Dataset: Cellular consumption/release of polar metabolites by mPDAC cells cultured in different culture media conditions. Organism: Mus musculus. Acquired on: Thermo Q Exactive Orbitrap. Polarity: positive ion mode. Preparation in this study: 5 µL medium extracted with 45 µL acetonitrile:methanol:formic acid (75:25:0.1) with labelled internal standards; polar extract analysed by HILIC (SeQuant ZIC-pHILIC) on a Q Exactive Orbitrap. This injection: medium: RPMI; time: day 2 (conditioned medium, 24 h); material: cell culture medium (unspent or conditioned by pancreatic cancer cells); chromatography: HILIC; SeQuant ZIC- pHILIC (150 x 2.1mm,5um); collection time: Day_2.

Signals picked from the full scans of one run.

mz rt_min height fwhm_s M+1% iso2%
614.572 1.90 1.7e6 26 35 -
787.707 1.90 1.6e6 14 - -
91.409 1.90 1.5e6 14 - -
679.569 1.90 1.4e6 21 65 -
548.302 1.90 1.3e6 13 29 -
856.755 1.90 1.2e6 13 - -
88.743 1.90 1.1e6 17 - -
91.631 1.90 1.1e6 19 - -
811.562 1.90 9.8e5 14 - -
808.586 1.90 9.7e5 16 58 -
430.390 1.90 8.8e5 15 - -
91.855 1.90 8.4e5 16 - -
82.514 1.90 8.2e5 20 - -
727.631 1.90 7.7e5 26 - -
638.099 1.90 7.3e5 12 - -
689.612 1.90 7.3e5 13 - -
88.519 1.90 6.7e5 13 - -
662.504 1.90 6.7e5 17 - -
923.728 1.90 6.5e5 7 - -
800.711 1.92 1.8e7 19 6 12
796.680 1.92 1.5e7 17 - -
546.402 1.92 5.8e6 17 37 -
820.680 1.92 2.7e6 15 - -
586.542 1.92 2.4e6 22 - -
760.585 1.92 2.3e6 19 54 -
784.689 1.92 1.9e6 20 - -
895.705 1.92 1.7e6 23 - -
421.286 1.92 1.4e6 14 31 -
777.632 1.92 1.3e6 14 - -
463.333 1.92 1.1e6 14 - -
76.174 1.92 8.3e5 9 - -
792.754 1.92 6.6e5 21 - -
789.620 1.92 6.6e5 22 - -
894.701 1.92 6.5e5 21 - -
741.641 1.94 4.8e6 22 - -
458.349 1.94 4.1e6 17 28 -
79.400 1.94 3.0e6 10 - -
394.354 1.94 2.4e6 15 31 -
355.285 1.94 1.5e6 22 - -
450.380 1.94 1.3e6 19 24 -
482.406 1.94 1.1e6 15 - -
359.316 1.94 1.1e6 24 - -
760.646 1.94 9.5e5 19 45 -
731.620 1.94 9.3e5 24 - -
832.242 1.94 8.3e5 16 - -
768.538 1.94 8.3e5 19 - -
464.337 1.94 7.8e5 17 - -
714.606 1.96 7.3e7 28 45 12
376.343 1.96 3.8e6 27 23 -
76.285 1.96 3.4e6 9 - -
591.431 1.96 2.0e6 14 - -
793.757 1.96 1.6e6 24 - -
79.511 1.96 1.3e6 27 - -
811.604 1.96 1.1e6 17 - -
380.338 1.96 1.1e6 17 - -
159.527 1.96 9.5e5 9 - -
782.569 1.96 8.4e5 19 - -
79.289 1.96 8.0e5 26 - -
364.343 1.96 7.6e5 12 - -
393.287 1.98 2.6e7 20 27 3
713.609 1.98 1.8e7 27 - -
390.322 1.98 1.1e7 21 24 -
719.561 1.98 3.2e6 30 - -
422.349 1.98 2.6e6 19 27 -
438.380 1.98 1.7e6 16 30 -
757.669 1.98 1.6e6 27 - -
374.308 1.98 1.5e6 29 - -
788.616 1.98 1.4e6 17 - -
375.311 1.98 1.3e6 22 - -
703.578 1.98 1.2e6 20 - -
772.688 1.98 1.2e6 14 - -
381.298 1.98 1.2e6 63 - -
728.586 1.98 6.6e5 16 67 -
376.260 2.00 4.7e6 17 20 -
732.617 2.00 3.9e6 24 - -
331.285 2.00 2.6e6 37 26 -
336.312 2.00 1.8e6 19 - -
799.744 2.00 1.3e6 23 - -
747.593 2.00 1.3e6 22 - -
392.338 2.00 1.1e6 19 - -
292.285 2.00 1.1e6 21 - -
370.296 2.00 9.2e5 24 - -
402.339 2.00 8.5e5 27 - -
700.590 2.00 7.4e5 26 - -
413.307 2.00 7.2e5 28 - -
704.585 2.02 4.8e6 26 47 12
373.296 2.02 1.9e6 20 - -
281.139 2.02 6.9e5 28 - -
432.239 2.04 2.4e7 21 31 6
348.312 2.04 6.5e6 29 23 -
350.327 2.04 2.5e6 21 26 -
717.615 2.04 1.6e6 26 - -
404.221 2.04 1.5e6 15 23 -
362.291 2.04 1.2e6 22 - -
306.301 2.04 1.1e6 15 - -
657.547 2.04 1.1e6 20 - -
79.398 2.04 9.2e5 20 - -
718.565 2.04 8.5e5 26 - -
320.317 2.04 6.9e5 23 - -
686.574 2.05 9.3e7 24 43 11
685.578 2.05 2.2e7 27 - -
415.212 2.05 1.3e7 21 27 -
387.181 2.05 1.9e6 17 - -
76.397 2.05 1.6e6 22 - -
770.502 2.05 1.5e6 16 45 -
76.284 2.05 1.2e6 6 - -
387.194 2.05 1.0e6 19 30 -
76.174 2.05 1.0e6 19 - -
658.544 2.07 4.0e6 20 48 11
76.285 2.07 3.8e6 7 - -
691.530 2.07 2.7e6 31 46 -
720.565 2.07 1.4e6 28 - -
313.274 2.07 1.3e6 29 - -
395.278 2.07 1.1e6 20 - -
690.533 2.07 8.5e5 19 - -
356.353 2.07 7.5e5 16 - -
638.114 2.07 6.4e5 7 - -
404.208 2.09 5.7e6 16 24 -
76.285 2.13 3.6e6 14 - -
279.160 2.13 8.8e5 30 - -
437.195 2.13 7.1e5 16 - -
651.538 2.17 1.5e6 24 58 -
524.373 2.17 1.1e6 23 30 -
316.213 2.17 7.7e5 14 - -
546.428 2.19 8.9e5 25 - -
544.413 2.21 9.2e5 23 - -
300.290 2.23 6.4e5 16 - -
452.285 2.25 2.0e6 30 - -
451.289 2.25 6.6e5 21 - -
496.341 2.27 1.9e6 23 - -
230.248 2.29 2.9e6 15 16 -
476.308 2.29 9.8e5 14 27 -
258.280 2.29 8.2e5 19 - -
432.281 2.31 2.0e6 12 21 -
272.259 2.31 1.5e6 18 20 -
326.379 2.31 1.1e6 37 - -
343.296 2.35 6.8e5 15 32 -
388.255 2.37 3.5e6 12 19 4
244.191 2.39 8.2e5 12 - -
327.202 2.39 6.8e5 8 - -
344.229 2.41 5.9e6 11 15 2
410.327 2.41 2.0e6 13 27 -
384.224 2.44 7.5e5 12 19 -
300.202 2.46 8.2e6 8 13 4
283.176 2.46 2.0e6 8 14 -
192.160 2.48 3.2e7 8 9 -
174.149 2.48 1.2e6 8 9 -
256.176 2.50 1.2e7 7 9 1
239.149 2.50 9.9e6 7 9 1
239.140 2.50 5.0e6 12 12 2
298.348 2.50 1.7e6 43 25 -
299.150 2.50 1.1e6 10 20 -
316.176 2.50 8.7e5 8 19 -
321.132 2.50 6.5e5 10 - -
261.122 2.52 8.9e5 13 12 -
195.123 2.54 4.7e6 11 8 -
212.150 2.54 2.2e6 11 10 -
105.043 2.54 1.1e6 76 - -
194.085 2.56 8.3e5 42 14 -
353.267 2.58 1.4e6 30 21 -
212.096 2.60 1.2e7 49 7 4
190.108 2.64 2.5e6 46 9 -
336.361 2.64 1.3e6 34 - -
332.332 2.64 1.0e6 76 - -
202.181 2.66 1.8e6 48 - -
181.027 2.75 1.1e6 15 7 -
198.053 2.77 1.9e6 15 6 -
222.053 2.77 1.7e6 15 - -
104.071 2.79 6.5e6 30 - -
270.316 2.79 7.9e5 66 - -
151.097 2.81 1.0e6 15 8 -
168.123 2.81 9.3e5 16 7 5
130.159 2.85 8.1e5 171 - -
309.134 2.91 6.8e6 16 - -
123.056 3.09 2.0e6 6 - -
129.076 3.29 9.0e6 13 - -
129.076 3.37 9.2e6 5 - -
124.087 3.47 9.1e5 4 - -
202.181 3.49 7.8e6 8 10 -
284.332 3.49 1.7e6 60 21 -
304.301 3.49 1.5e6 52 24 -
168.124 3.49 7.3e5 8 - -
151.097 3.49 6.9e5 8 - -
239.140 3.51 6.5e6 10 12 -
124.087 3.51 4.2e6 5 4 -
308.131 3.51 2.3e6 7 - -
256.166 3.51 1.8e6 7 15 -
190.128 3.51 1.6e6 6 - -
141.079 3.51 1.2e6 7 - -
188.121 3.51 1.0e6 6 18 -
207.125 3.51 8.8e5 306 15 -
169.134 3.51 7.8e5 7 - -
129.076 3.53 2.7e8 6 - -
123.056 3.53 1.5e8 6 6 -
309.134 3.53 3.2e7 7 - -
163.118 3.53 1.1e7 6 2 -
171.150 3.53 1.0e7 10 10 -
128.072 3.53 9.3e6 6 - -
131.091 3.53 5.4e6 6 - -
149.102 3.53 2.7e6 6 - -
